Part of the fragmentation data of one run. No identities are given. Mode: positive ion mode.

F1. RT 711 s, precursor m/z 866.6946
{"ms2": [[113.022, 56], [142.958, 46], [143.079, 42], [158.967, 51], [207.195, 41], [210.985, 42], [235.207, 42], [254.979, 48], [309.101, 42], [311.938, 53], [321.134, 46], [369.195, 64], [374.985, 49], [430.918, 50], [452.506, 52], [479.235, 70], [495.585, 50], [504.249, 47], [551.505, 39], [554.383, 42], [583.252, 34], [593.446, 41], [614.359, 60], [615.450, 43], [634.892, 42], [665.522, 47], [769.717, 43], [770.651, 51], [787.405, 41], [798.468, 39], [811.464, 44], [812.470, 52], [824.084, 48], [829.412, 44], [863.785, 40], [864.645, 100]]}

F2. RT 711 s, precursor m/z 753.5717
{"ms2": [[175.955, 56], [214.212, 60], [261.194, 76], [274.140, 65], [322.955, 67], [379.352, 68], [403.203, 62], [421.032, 60], [430.903, 81], [442.293, 75], [460.227, 83], [582.909, 57], [583.250, 86], [683.426, 70], [685.427, 46], [686.439, 52], [688.448, 41], [710.397, 62], [711.381, 56], [718.923, 71], [749.487, 51], [749.522, 100], [750.508, 65], [750.556, 87], [751.408, 52], [751.477, 83], [751.520, 68], [752.040, 59]]}

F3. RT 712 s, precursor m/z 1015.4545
{"ms2": [[234.938, 7], [284.924, 8], [309.156, 10], [349.195, 26], [349.276, 8], [351.220, 8], [352.314, 7], [355.193, 9], [355.236, 11], [355.288, 11], [358.173, 7], [377.254, 8], [449.331, 10], [497.309, 10], [557.212, 7], [583.246, 12], [663.648, 7], [678.305, 9], [686.300, 8], [702.659, 7], [768.507, 8], [811.295, 8], [811.458, 100], [811.601, 8], [812.460, 33], [813.461, 15], [814.479, 9], [879.431, 8], [882.431, 7], [921.829, 7], [944.647, 8], [947.431, 15], [947.604, 7], [970.427, 9], [973.432, 8], [1013.634, 7]]}

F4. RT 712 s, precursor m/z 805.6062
{"ms2": [[100.110, 6], [137.108, 7], [142.135, 8], [146.117, 100], [147.091, 6], [147.950, 6], [150.130, 7], [226.956, 6], [264.175, 7], [270.981, 9], [272.205, 9], [273.179, 8], [289.006, 6], [301.727, 7], [310.291, 7], [329.038, 7], [351.138, 10], [453.280, 7], [497.322, 8], [523.325, 8], [526.293, 6], [544.446, 8], [555.218, 19], [576.339, 6], [579.420, 6], [583.248, 30], [633.547, 6], [635.477, 6], [639.689, 6], [699.455, 6], [720.208, 6], [723.931, 7], [764.534, 8], [801.568, 6], [803.568, 8], [804.004, 6]]}

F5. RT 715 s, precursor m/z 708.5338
{"ms2": [[439.201, 21], [440.205, 8], [495.265, 100], [496.268, 31], [497.273, 6], [551.326, 43], [552.330, 21], [553.337, 5], [607.389, 16], [608.388, 6], [663.451, 52], [664.454, 25], [665.458, 10]]}

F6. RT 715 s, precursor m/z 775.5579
{"ms2": [[95.033, 42], [108.079, 85], [109.081, 45], [113.072, 55], [113.108, 44], [114.116, 45], [116.102, 38], [118.127, 52], [195.003, 53], [226.950, 41], [239.234, 40], [246.189, 40], [248.831, 44], [337.924, 39], [339.298, 43], [423.272, 32], [441.267, 56], [441.761, 50], [456.111, 38], [497.307, 71], [508.112, 35], [517.265, 43], [521.306, 38], [523.326, 38], [524.318, 38], [557.841, 36], [582.793, 37], [622.425, 44], [663.432, 32], [709.587, 39], [728.425, 40], [771.486, 100], [771.832, 44], [772.485, 71], [772.869, 36], [773.879, 50]]}

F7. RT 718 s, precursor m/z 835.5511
{"ms2": [[167.124, 9], [171.066, 9], [173.078, 100], [174.083, 19], [226.947, 19], [244.142, 7], [271.241, 9], [289.146, 8], [413.244, 8], [434.363, 10], [511.237, 8], [519.445, 9], [525.532, 8], [529.413, 7], [545.446, 10], [547.460, 9], [552.164, 7], [552.225, 9], [566.895, 9], [581.231, 6], [583.255, 6], [609.283, 8], [644.526, 9], [686.442, 9], [702.866, 15], [771.491, 14], [789.513, 6], [791.481, 10], [793.459, 8], [831.046, 8], [831.442, 8], [831.947, 8], [832.125, 10], [832.680, 7], [832.774, 8], [833.601, 18]]}

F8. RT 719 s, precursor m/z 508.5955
{"ms2": [[117.091, 34], [127.037, 34], [147.066, 49], [177.105, 34], [209.116, 43], [214.209, 35], [224.108, 39], [242.242, 31], [254.318, 41], [285.331, 39], [288.148, 33], [301.717, 45], [311.295, 31], [373.206, 38], [427.283, 30], [433.008, 34], [439.156, 37], [441.294, 33], [442.297, 64], [454.494, 31], [455.007, 34], [466.500, 74], [467.510, 44], [467.811, 43], [504.052, 41], [505.259, 39], [505.325, 54], [505.375, 36], [506.199, 31], [506.557, 100]]}

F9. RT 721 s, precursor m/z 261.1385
{"ms2": [[139.933, 100], [259.073, 75], [259.120, 64]]}

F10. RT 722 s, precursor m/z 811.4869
{"ms2": [[146.118, 21], [147.118, 6], [230.994, 9], [270.984, 23], [273.178, 17], [301.209, 17], [323.035, 7], [329.025, 12], [330.027, 6], [555.218, 92], [556.223, 18], [557.229, 7], [583.249, 100], [584.253, 31], [585.258, 12], [809.447, 6], [809.521, 9], [809.643, 7], [809.766, 6]]}

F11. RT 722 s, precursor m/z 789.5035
{"ms2": [[122.096, 9], [123.097, 10], [151.036, 10], [226.956, 8], [229.208, 8], [249.004, 16], [251.002, 7], [251.223, 8], [252.882, 9], [285.243, 9], [291.196, 7], [313.265, 7], [314.272, 10], [325.236, 22], [326.239, 13], [335.243, 7], [353.263, 24], [367.239, 7], [445.399, 8], [494.564, 7], [533.265, 7], [551.238, 8], [556.873, 7], [563.465, 100], [564.465, 25], [565.467, 29], [579.292, 7], [581.276, 7], [606.471, 8], [653.403, 7], [678.434, 7], [730.737, 10], [757.627, 8], [785.528, 7], [787.435, 12], [787.592, 8]]}

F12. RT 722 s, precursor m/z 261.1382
{"ms2": [[94.953, 100], [176.100, 84], [190.895, 92], [199.175, 70], [206.934, 80], [258.096, 62], [258.282, 59], [259.106, 97]]}

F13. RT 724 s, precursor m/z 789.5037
{"ms2": [[106.949, 10], [226.956, 14], [230.995, 27], [243.099, 12], [244.930, 11], [249.006, 24], [264.263, 11], [295.270, 13], [313.279, 15], [314.287, 13], [325.234, 36], [326.238, 11], [353.275, 14], [354.275, 11], [367.238, 11], [367.443, 13], [430.926, 12], [431.391, 10], [432.280, 10], [451.973, 10], [494.572, 12], [495.569, 14], [532.206, 10], [533.231, 10], [534.417, 10], [551.253, 15], [553.284, 11], [563.465, 100], [564.470, 53], [579.282, 16], [625.405, 11], [691.509, 12], [785.536, 18], [786.094, 10], [786.638, 12], [787.499, 24]]}

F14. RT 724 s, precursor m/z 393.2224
{"ms2": [[113.134, 61], [149.025, 57], [156.983, 49], [158.965, 100], [171.144, 70], [176.040, 44], [180.985, 52], [226.949, 56], [264.855, 61], [272.157, 43], [291.163, 48], [327.006, 56], [390.225, 62], [390.289, 48], [391.203, 38]]}

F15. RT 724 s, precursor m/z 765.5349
{"ms2": [[108.085, 49], [121.103, 64], [158.968, 43], [212.982, 46], [226.952, 100], [296.945, 53], [305.135, 48], [311.243, 52], [333.233, 58], [343.144, 48], [357.150, 48], [362.955, 47], [367.210, 62], [377.224, 52], [419.112, 46], [423.290, 60], [435.219, 63], [484.244, 85], [493.306, 84], [495.271, 60], [498.899, 56], [509.362, 52], [510.289, 56], [513.282, 58], [522.612, 47], [537.306, 96], [540.466, 56], [549.507, 52], [589.480, 99], [598.456, 51], [718.519, 62], [728.003, 57], [728.528, 54], [761.876, 44], [763.024, 56], [763.425, 59]]}

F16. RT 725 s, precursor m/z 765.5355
{"ms2": [[135.118, 79], [158.959, 66], [273.061, 61], [281.098, 57], [362.913, 79], [421.908, 60], [430.916, 94], [437.198, 57], [441.286, 70], [483.278, 61], [484.278, 63], [490.526, 61], [494.554, 66], [495.573, 72], [499.368, 60], [501.336, 82], [509.272, 94], [515.774, 64], [523.599, 69], [533.263, 58], [537.304, 81], [538.306, 100], [549.501, 61], [587.364, 64], [589.480, 63], [599.309, 66], [605.444, 60], [635.450, 61], [637.011, 85], [645.923, 72], [666.001, 64], [686.517, 63], [702.567, 66], [727.503, 67], [745.969, 61], [748.493, 70]]}

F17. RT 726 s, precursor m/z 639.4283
{"ms2": [[144.138, 43], [158.965, 63], [178.994, 69], [259.115, 52], [297.096, 51], [312.308, 48], [359.200, 44], [420.890, 45], [449.995, 60], [558.486, 60], [559.050, 38], [559.491, 100], [560.487, 52], [569.318, 37], [570.313, 51], [576.332, 52], [593.326, 50], [629.384, 58], [636.464, 43], [636.699, 30], [637.354, 46], [637.396, 65], [637.444, 67], [637.529, 56], [637.702, 35]]}

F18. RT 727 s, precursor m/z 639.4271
{"ms2": [[147.116, 20], [158.959, 23], [159.967, 20], [226.264, 18], [228.971, 21], [265.958, 33], [307.109, 22], [309.275, 19], [311.301, 43], [363.927, 27], [371.812, 21], [385.162, 20], [401.941, 20], [430.911, 20], [500.403, 23], [502.922, 26], [504.910, 20], [540.475, 32], [553.305, 18], [558.483, 100], [559.491, 37], [568.497, 19], [569.320, 34], [572.357, 26], [606.899, 18], [619.579, 23], [632.586, 19], [636.451, 18], [636.703, 23], [636.818, 19], [637.411, 36], [637.476, 27], [637.534, 32], [637.697, 22]]}

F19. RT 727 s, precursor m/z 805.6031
{"ms2": [[146.119, 44], [182.969, 34], [226.951, 40], [236.138, 43], [270.990, 35], [325.051, 34], [380.279, 36], [386.236, 34], [430.918, 44], [431.903, 29], [471.252, 33], [493.332, 30], [494.557, 29], [503.306, 30], [549.398, 34], [555.216, 100], [556.226, 30], [581.236, 30], [583.249, 96], [583.327, 42], [586.311, 30], [621.349, 34], [627.366, 30], [669.074, 33], [673.865, 33], [711.704, 35], [737.251, 31], [737.494, 20], [801.653, 44], [802.527, 30], [803.520, 67], [803.694, 37], [803.734, 38]]}

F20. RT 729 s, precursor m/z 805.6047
{"ms2": [[138.088, 27], [140.111, 30], [142.936, 24], [146.110, 24], [147.092, 27], [158.967, 28], [171.120, 24], [183.101, 23], [185.129, 28], [211.204, 24], [226.948, 41], [248.998, 29], [270.994, 27], [273.177, 21], [275.277, 21], [280.183, 22], [301.208, 30], [320.880, 25], [329.031, 47], [409.259, 29], [420.252, 27], [422.871, 25], [450.272, 27], [477.928, 29], [498.899, 22], [523.461, 24], [555.217, 100], [583.255, 82], [583.316, 28], [607.392, 23], [623.244, 23], [639.401, 21], [688.726, 23], [706.504, 27], [758.882, 24], [803.481, 43]]}

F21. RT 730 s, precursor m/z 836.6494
{"ms2": [[158.964, 32], [165.090, 26], [173.094, 24], [182.146, 25], [226.951, 100], [262.138, 29], [265.970, 27], [269.115, 27], [290.857, 20], [417.291, 20], [430.911, 26], [439.518, 28], [472.268, 22], [481.329, 22], [498.906, 17], [499.903, 19], [500.327, 47], [510.268, 20], [523.471, 23], [524.492, 20], [529.403, 20], [583.246, 18], [609.283, 24], [685.951, 20], [702.862, 57], [705.384, 23], [741.076, 20], [770.851, 23], [803.367, 23], [811.471, 24], [833.658, 22], [834.421, 22], [834.480, 20], [834.539, 19], [834.637, 38]]}

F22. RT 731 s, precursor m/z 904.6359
{"ms2": [[167.070, 8], [226.950, 18], [227.957, 6], [241.079, 7], [360.218, 8], [362.936, 7], [415.282, 7], [430.936, 7], [431.188, 8], [454.277, 6], [461.030, 6], [473.195, 7], [519.228, 6], [530.362, 7], [566.829, 11], [583.299, 8], [601.483, 7], [634.883, 13], [638.558, 8], [659.309, 7], [702.881, 8], [767.268, 7], [770.585, 6], [771.851, 6], [774.496, 6], [825.611, 7], [836.624, 100], [837.466, 8], [837.626, 53], [838.627, 21], [858.599, 7], [858.687, 9], [879.492, 7], [901.598, 8], [902.544, 7], [902.695, 8]]}

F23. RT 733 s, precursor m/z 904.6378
{"ms2": [[226.953, 6], [575.272, 5], [702.875, 6], [836.624, 100], [837.486, 4], [837.622, 54], [838.632, 14], [858.602, 10], [901.588, 4], [901.699, 4], [902.688, 8]]}

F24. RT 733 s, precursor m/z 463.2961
{"ms2": [[158.962, 50], [226.951, 100], [227.122, 33], [242.280, 55], [243.123, 52], [328.321, 34], [345.190, 43], [346.956, 47], [389.212, 35], [391.158, 46], [395.211, 37], [461.176, 29], [461.218, 49], [461.303, 41]]}

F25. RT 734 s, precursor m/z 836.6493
{"ms2": [[158.967, 22], [226.954, 100], [323.034, 20], [339.031, 20], [393.345, 18], [394.297, 20], [430.920, 87], [474.464, 20], [498.906, 27], [500.308, 44], [501.324, 20], [529.308, 21], [566.900, 33], [583.273, 28], [610.498, 23], [634.878, 42], [638.115, 20], [640.397, 36], [642.416, 18], [657.557, 28], [674.550, 31], [702.852, 26], [703.846, 19], [770.403, 22], [771.494, 29], [771.629, 19], [791.473, 28], [818.620, 20], [828.490, 19], [832.694, 19], [833.483, 20], [833.587, 23], [834.581, 28], [834.632, 22], [834.792, 20], [834.838, 30]]}

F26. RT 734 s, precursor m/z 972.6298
{"ms2": [[158.967, 5], [226.947, 17], [242.915, 7], [254.896, 5], [335.183, 5], [335.256, 6], [362.924, 13], [401.930, 5], [430.928, 6], [468.289, 8], [471.192, 6], [493.407, 6], [494.560, 11], [628.339, 6], [634.869, 5], [638.417, 7], [653.414, 5], [761.573, 6], [771.852, 5], [799.514, 5], [810.633, 5], [812.618, 5], [832.585, 6], [836.620, 100], [836.745, 5], [837.460, 6], [837.624, 49], [838.517, 6], [838.623, 10], [838.841, 7], [903.379, 5], [968.718, 9], [969.664, 10], [969.687, 9], [970.821, 6], [972.641, 8]]}

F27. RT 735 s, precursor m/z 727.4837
{"ms2": [[149.020, 8], [173.136, 8], [211.162, 11], [237.072, 8], [252.870, 8], [273.261, 11], [297.274, 11], [318.202, 11], [325.245, 9], [349.206, 7], [392.276, 7], [407.238, 10], [424.314, 8], [576.517, 8], [595.353, 8], [612.461, 8], [642.351, 8], [657.370, 5], [659.380, 8], [660.404, 9], [661.461, 8], [663.485, 8], [668.581, 8], [685.433, 100], [686.441, 51], [687.434, 9], [688.476, 10], [723.590, 8], [724.763, 9], [725.393, 5], [725.432, 8], [725.517, 26], [725.597, 10]]}

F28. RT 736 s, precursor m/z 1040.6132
{"ms2": [[212.091, 9], [226.950, 23], [294.945, 15], [328.231, 10], [339.038, 9], [363.937, 10], [380.940, 10], [388.851, 10], [408.271, 9], [423.249, 9], [430.914, 17], [432.922, 10], [443.366, 9], [452.307, 9], [493.302, 9], [522.275, 16], [523.595, 9], [606.472, 9], [675.567, 9], [699.346, 9], [702.909, 9], [757.618, 9], [805.135, 11], [807.577, 9], [811.469, 11], [812.452, 9], [836.620, 100], [837.628, 43], [838.621, 9], [839.655, 10], [858.609, 27], [859.611, 14], [973.103, 12], [974.814, 9], [1037.708, 11], [1038.698, 10]]}

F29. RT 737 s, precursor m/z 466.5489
{"ms2": [[156.948, 49], [203.902, 52], [226.951, 58], [228.965, 57], [242.279, 64], [243.292, 49], [328.865, 51], [339.229, 75], [378.198, 49], [399.205, 51], [419.314, 40], [462.933, 45], [463.199, 51], [463.307, 45], [463.795, 52], [464.314, 100]]}

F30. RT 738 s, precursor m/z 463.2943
{"ms2": [[142.062, 24], [158.960, 22], [213.889, 22], [214.250, 30], [226.954, 17], [242.285, 24], [270.321, 26], [275.162, 19], [292.189, 19], [352.931, 19], [385.178, 20], [392.174, 23], [393.207, 18], [397.223, 23], [420.310, 27], [423.162, 20], [460.286, 51], [461.213, 39], [461.436, 23], [463.298, 100]]}

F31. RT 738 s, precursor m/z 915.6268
{"ms2": [[235.161, 27], [252.199, 27], [255.135, 27], [270.053, 23], [270.973, 29], [378.818, 23], [407.141, 30], [417.251, 23], [430.914, 22], [440.035, 26], [478.225, 26], [493.376, 26], [494.566, 42], [497.314, 22], [515.398, 23], [520.234, 27], [539.212, 22], [565.493, 24], [583.226, 23], [603.344, 23], [603.569, 22], [611.284, 25], [611.634, 34], [639.284, 46], [641.246, 23], [659.348, 100], [660.352, 45], [661.364, 32], [753.498, 24], [755.554, 31], [811.464, 24], [852.639, 68], [853.662, 29], [886.611, 24], [911.675, 23], [912.812, 27]]}

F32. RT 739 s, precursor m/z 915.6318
{"ms2": [[105.077, 26], [120.986, 26], [226.949, 27], [232.947, 26], [313.275, 27], [421.174, 25], [426.406, 27], [439.208, 28], [451.802, 28], [456.982, 32], [463.339, 25], [494.375, 27], [494.564, 60], [503.265, 29], [554.392, 29], [557.409, 26], [565.249, 36], [579.276, 29], [580.271, 50], [583.254, 28], [605.456, 29], [606.250, 36], [607.255, 35], [610.619, 29], [634.873, 35], [659.365, 100], [660.369, 42], [661.380, 31], [789.985, 26], [796.094, 26], [811.460, 31], [812.462, 36], [852.655, 35], [895.343, 28], [913.679, 36], [913.732, 38]]}

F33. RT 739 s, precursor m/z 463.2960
{"ms2": [[158.962, 59], [161.094, 50], [183.999, 43], [205.899, 27], [226.950, 100], [259.903, 24], [270.317, 51], [275.218, 24], [280.163, 31], [325.061, 23], [326.886, 24], [393.206, 29], [404.238, 29], [405.219, 25], [415.248, 31], [433.306, 23], [442.313, 28], [442.795, 27], [447.304, 25], [452.268, 25], [452.297, 31], [461.259, 24], [461.328, 24], [461.368, 24], [461.781, 31]]}

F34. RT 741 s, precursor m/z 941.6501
{"ms2": [[128.959, 30], [146.111, 25], [226.952, 61], [227.953, 40], [265.960, 38], [286.148, 27], [339.298, 25], [345.026, 24], [362.939, 25], [377.181, 24], [430.913, 24], [498.900, 25], [522.595, 37], [523.330, 29], [549.455, 25], [562.265, 25], [583.250, 37], [584.260, 46], [603.559, 54], [669.177, 25], [673.906, 28], [685.371, 50], [686.381, 57], [729.581, 25], [783.633, 31], [811.457, 100], [812.445, 38], [835.584, 26], [879.454, 36], [880.217, 31], [901.415, 31], [938.546, 45], [939.482, 30], [939.679, 27], [939.728, 25], [939.828, 33]]}

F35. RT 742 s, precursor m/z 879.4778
{"ms2": [[148.925, 6], [158.957, 10], [217.105, 10], [217.963, 6], [219.219, 6], [226.956, 13], [270.983, 7], [274.183, 6], [284.223, 6], [362.925, 15], [405.228, 6], [466.534, 7], [481.316, 6], [481.364, 7], [494.560, 10], [503.311, 7], [555.224, 18], [561.298, 6], [581.219, 6], [583.253, 20], [584.260, 13], [608.881, 6], [617.263, 6], [795.743, 7], [810.594, 9], [811.251, 6], [811.387, 8], [811.460, 100], [812.461, 56], [813.469, 16], [815.517, 11], [851.377, 6], [876.719, 7], [877.631, 6], [877.729, 11], [877.858, 6]]}

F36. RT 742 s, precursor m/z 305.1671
{"ms2": [[172.982, 92], [192.925, 98], [236.130, 94], [277.061, 100], [303.143, 90]]}

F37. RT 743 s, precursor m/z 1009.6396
{"ms2": [[146.121, 5], [205.084, 5], [226.950, 11], [358.201, 4], [421.125, 5], [595.223, 5], [659.365, 6], [660.362, 5], [685.381, 6], [811.465, 9], [812.481, 4], [847.521, 4], [941.619, 100], [942.623, 48], [943.627, 29], [944.631, 8], [964.590, 4], [1007.599, 5]]}

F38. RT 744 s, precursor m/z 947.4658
{"ms2": [[91.056, 8], [153.051, 8], [226.953, 9], [265.958, 8], [311.148, 9], [345.022, 21], [353.197, 8], [354.894, 10], [361.001, 7], [368.310, 8], [398.133, 9], [413.269, 9], [473.351, 8], [494.568, 9], [583.256, 14], [584.267, 8], [627.273, 8], [639.475, 8], [656.451, 8], [657.431, 8], [686.381, 10], [687.370, 10], [749.523, 8], [811.462, 100], [812.473, 35], [813.469, 10], [877.743, 8], [879.450, 18], [902.428, 14], [915.649, 10], [935.339, 8], [942.617, 55], [943.624, 59], [944.627, 27], [945.590, 11], [945.654, 12]]}

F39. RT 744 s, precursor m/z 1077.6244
{"ms2": [[227.948, 7], [316.929, 6], [362.926, 9], [401.944, 7], [430.916, 8], [463.247, 6], [467.777, 6], [474.569, 6], [483.328, 7], [497.400, 8], [498.919, 7], [498.995, 9], [533.488, 8], [566.893, 10], [659.449, 6], [676.577, 6], [729.664, 6], [735.525, 7], [770.861, 6], [811.463, 20], [812.454, 12], [859.435, 6], [875.620, 6], [879.423, 6], [934.445, 6], [941.620, 100], [942.620, 48], [943.629, 29], [945.640, 7], [947.430, 6], [947.477, 7], [1031.578, 6], [1051.710, 7], [1072.724, 6], [1073.678, 6], [1075.738, 7]]}

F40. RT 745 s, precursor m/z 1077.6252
{"ms2": [[158.965, 8], [209.986, 7], [226.946, 22], [292.953, 6], [342.036, 6], [430.922, 8], [439.398, 9], [466.534, 7], [495.570, 7], [499.902, 10], [563.465, 5], [595.206, 6], [669.199, 6], [685.399, 9], [735.546, 5], [770.853, 5], [810.448, 5], [811.467, 18], [812.458, 9], [833.477, 9], [839.503, 6], [841.494, 6], [939.586, 7], [940.746, 5], [941.617, 100], [942.621, 62], [942.841, 5], [943.619, 15], [945.652, 8], [947.435, 7], [1029.719, 6], [1031.587, 5], [1042.789, 5], [1072.754, 5], [1073.789, 6], [1074.793, 5]]}

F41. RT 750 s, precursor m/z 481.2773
{"ms2": [[158.963, 7], [226.950, 100], [226.998, 8], [227.956, 8], [242.924, 12], [276.934, 7], [294.948, 8], [297.287, 7], [358.079, 7], [430.909, 10], [441.284, 7]]}

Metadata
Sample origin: Cyanobacteria
Acquired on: maXis
Preparation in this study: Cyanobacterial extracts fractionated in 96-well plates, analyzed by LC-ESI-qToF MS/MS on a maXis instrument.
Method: LC-ESI-qToF MS/MS, maXis
Project: Cyanobacteria
